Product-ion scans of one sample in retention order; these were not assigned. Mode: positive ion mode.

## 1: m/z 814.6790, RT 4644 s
183.983/100
796.591/25
184.949/11
673.625/7
797.597/4

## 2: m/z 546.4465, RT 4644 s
447.375/100
529.398/50
528.464/25
486.464/10
488.341/8
527.831/7
446.535/7
156.141/6
310.141/6

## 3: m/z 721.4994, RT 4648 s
183.956/100
703.668/46
597.461/22
537.455/21
661.417/11
184.971/9
483.335/9
580.672/8
663.645/8
551.490/8
647.221/7
533.489/7
704.643/7
662.333/7
285.077/7
591.571/6
465.370/6
573.485/6

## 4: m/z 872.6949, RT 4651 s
855.770/100
599.579/55
575.504/50
551.551/41
184.011/28
573.468/16
577.595/15
854.879/13
837.832/11
601.521/7
210.191/7
185.062/6
627.528/4

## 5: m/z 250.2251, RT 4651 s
138.060/100
193.122/54
178.127/41
190.070/34
179.126/33
153.128/26
140.086/18
232.156/12
233.163/12
208.164/6
192.198/5
191.077/5

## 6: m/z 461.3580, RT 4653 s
149.022/100
389.248/12
100.112/11
126.879/5
130.876/5
343.729/4

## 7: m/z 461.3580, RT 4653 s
303.180/100
289.217/90
141.081/68
155.163/51
443.420/48
321.203/41
307.229/32
99.123/32
444.273/15
401.033/10
302.089/8
432.457/7
405.298/7
279.153/7
149.009/6
387.231/5
403.303/5

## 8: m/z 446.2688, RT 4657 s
430.097/100
429.353/76
428.292/54
386.431/12
411.187/10
329.205/9
388.275/8
405.143/7
369.237/7
237.212/6
410.164/6
389.993/6
387.318/6
372.238/6
347.216/6
385.294/6
196.161/6
370.401/5

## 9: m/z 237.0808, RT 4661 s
196.038/100
116.967/98
117.970/51
195.034/50
178.122/9
134.978/5

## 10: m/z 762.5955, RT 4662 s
184.019/100
663.430/61
744.591/13
184.967/10
607.516/8
186.093/5
621.592/5
745.743/5

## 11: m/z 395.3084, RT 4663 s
377.221/100
378.234/23
335.163/20
337.217/14
283.216/10
359.207/9
349.327/9
317.223/8
321.262/7
295.202/6
307.202/6
163.142/6
336.125/5
151.056/5
259.223/5
379.287/4

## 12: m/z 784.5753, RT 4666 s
184.015/100
725.523/36
766.693/17
726.630/16
184.947/7
601.609/6

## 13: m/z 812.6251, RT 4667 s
184.008/100
794.791/19
671.589/15
753.625/15
185.025/13
754.600/12
627.574/8
795.611/4

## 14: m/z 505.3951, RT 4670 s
487.339/100
488.407/60
445.343/37
447.232/18
364.209/12
387.175/7
253.137/7
430.299/7
281.120/7
431.134/7
469.324/7
283.054/6
337.303/6
461.194/6
432.396/6
429.366/6
489.326/5
446.151/5

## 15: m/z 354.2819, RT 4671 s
103.021/100
175.046/67
337.199/31
336.304/6

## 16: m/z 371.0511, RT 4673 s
328.988/100
353.238/67
355.044/56
259.156/56
195.002/30
129.029/24
241.048/19
311.165/19
354.199/13
295.139/11
147.091/10
269.212/8
310.306/7
203.142/6
335.280/6
313.259/5
234.281/5
343.238/5

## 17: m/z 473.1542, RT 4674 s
195.034/100
237.081/39
116.967/21
417.216/20
361.153/15
103.075/8

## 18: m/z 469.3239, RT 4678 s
451.319/100
452.385/50
411.251/32
329.235/31
409.327/24
427.269/15
434.360/12
330.173/8
370.419/8
123.095/7
461.972/7
321.234/7
367.354/7
339.362/6
412.098/6
263.132/6
369.313/6
213.151/6

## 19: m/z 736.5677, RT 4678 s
184.072/100
185.075/27
186.076/11

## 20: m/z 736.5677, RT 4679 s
184.042/100
185.006/29
186.083/15
718.672/12
519.580/11
719.671/5

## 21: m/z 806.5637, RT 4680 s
183.974/100
748.508/83
747.612/43
682.602/40
788.777/19
665.543/14
788.084/13
789.605/9
749.394/8
746.475/6
756.994/6
770.915/5
683.621/5
521.541/4
420.304/4

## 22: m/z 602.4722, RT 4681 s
584.480/100
585.542/30
544.527/17
156.065/15
265.256/13
542.264/9
528.445/9
503.539/8
414.319/6
526.291/6
490.331/6
325.865/6
567.375/6
560.495/6
377.263/6
412.310/5
515.438/5
513.316/5

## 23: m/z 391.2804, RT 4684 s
148.995/100
279.102/99
113.070/39
166.982/23
261.124/18
71.082/14
373.240/13
374.238/6
294.283/4

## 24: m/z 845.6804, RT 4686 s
183.960/100
827.715/16
185.003/12
828.781/6

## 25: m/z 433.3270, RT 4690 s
98.984/100
149.022/37
210.948/35
208.951/24
433.329/6
212.946/5
320.918/5

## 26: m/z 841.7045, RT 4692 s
183.982/100
823.901/54
782.624/38
756.614/37
781.942/12
783.522/9
656.649/9
495.362/5
757.622/4
805.727/4

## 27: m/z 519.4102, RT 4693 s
501.425/100
502.415/38
459.379/38
461.430/28
483.384/15
477.361/13
503.280/13
441.426/12
257.234/11
443.350/11
183.007/10
445.431/10
462.470/10
313.295/9
434.312/9
387.315/9
401.393/8
263.327/7

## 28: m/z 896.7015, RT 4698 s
551.483/100
879.734/92
183.958/51
623.466/35
575.574/31
599.577/28
878.830/12
597.564/12
577.427/9
311.208/7
811.727/7
313.242/7
861.800/6
549.560/6
838.663/6
601.544/5
651.528/5
711.664/4

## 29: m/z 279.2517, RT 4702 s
164.142/100
279.254/86
124.111/85
236.210/80
207.184/58
222.195/53
138.127/39
150.127/38
139.122/28
153.137/28
262.226/24
179.153/17
98.096/10
165.137/9
110.096/9
221.200/8
167.153/8
149.022/6

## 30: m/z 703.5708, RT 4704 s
184.025/100
685.574/26
364.264/14
365.240/13
339.316/5

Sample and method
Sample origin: Mus musculus
Method: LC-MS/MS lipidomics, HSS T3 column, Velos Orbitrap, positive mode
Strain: C57BL/6J
Material: lung
Dataset: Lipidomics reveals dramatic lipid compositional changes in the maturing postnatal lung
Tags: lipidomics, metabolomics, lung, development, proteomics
